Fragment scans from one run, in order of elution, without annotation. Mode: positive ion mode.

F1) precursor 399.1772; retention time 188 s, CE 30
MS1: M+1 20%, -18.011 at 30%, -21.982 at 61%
-----
59.061, 41
92.101, 37
92.106, 21
101.059, 21
108.024, 18
399.175, 100
-----

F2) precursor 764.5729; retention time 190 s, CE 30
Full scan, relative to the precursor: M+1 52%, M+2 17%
-----
60.082, 5
92.105, 4
102.128, 100
-----

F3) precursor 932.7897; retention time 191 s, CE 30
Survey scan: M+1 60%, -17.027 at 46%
-----
81.070, 57
148.193, 44
222.790, 50
575.975, 47
589.664, 52
599.507, 100
650.323, 51
750.012, 51
-----

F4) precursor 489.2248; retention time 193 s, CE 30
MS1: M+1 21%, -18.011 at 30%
-----
59.061, 39
219.066, 23
219.990, 25
224.950, 21
272.992, 26
466.141, 26
489.222, 100
-----

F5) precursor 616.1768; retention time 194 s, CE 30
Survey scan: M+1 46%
-----
53.897, 32
92.102, 65
340.681, 44
616.176, 100
-----

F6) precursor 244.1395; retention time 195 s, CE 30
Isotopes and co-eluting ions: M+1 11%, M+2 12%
-----
92.104, 12
101.009, 27
101.950, 15
119.019, 97
119.961, 6
124.024, 8
137.029, 27
142.035, 63
142.977, 4
143.055, 4
160.046, 18
160.987, 11
161.044, 4
161.066, 100
179.040, 4
179.076, 54
179.958, 6
184.082, 4
-----

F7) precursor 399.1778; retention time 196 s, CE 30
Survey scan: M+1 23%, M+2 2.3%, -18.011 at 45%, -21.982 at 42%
-----
53.894, 5
59.061, 17
65.216, 6
76.118, 7
114.170, 7
170.784, 7
207.304, 7
399.176, 100
-----

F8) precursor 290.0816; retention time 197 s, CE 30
-----
100.863, 8
182.218, 7
187.977, 28
205.988, 100
246.020, 17
-----

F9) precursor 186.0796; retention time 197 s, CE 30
-----
62.081, 35
92.104, 34
121.017, 100
126.892, 30
144.033, 44
168.139, 32
-----

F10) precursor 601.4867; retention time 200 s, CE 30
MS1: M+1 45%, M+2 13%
-----
92.101, 100
92.106, 96
229.002, 98
365.730, 84
-----

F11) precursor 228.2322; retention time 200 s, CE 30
-----
73.987, 13
150.025, 14
163.019, 18
187.977, 17
205.004, 31
205.987, 100
228.233, 94
-----

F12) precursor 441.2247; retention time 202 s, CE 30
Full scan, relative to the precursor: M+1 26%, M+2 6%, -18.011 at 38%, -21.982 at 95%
-----
68.010, 11
92.106, 29
112.960, 11
325.805, 12
346.740, 14
381.204, 15
396.252, 12
426.374, 14
441.229, 100
-----

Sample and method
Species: Homo sapiens
Acquired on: Thermo Q Exactive Orbitrap
Study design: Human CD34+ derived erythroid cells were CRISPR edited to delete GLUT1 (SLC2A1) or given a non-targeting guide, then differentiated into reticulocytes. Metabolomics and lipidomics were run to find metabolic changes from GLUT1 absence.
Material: cultured CD34+-derived reticulocytes
Extract: MeOH:MeCN:H2O (5:3:2)
Method: lipidomics, positive mode
Data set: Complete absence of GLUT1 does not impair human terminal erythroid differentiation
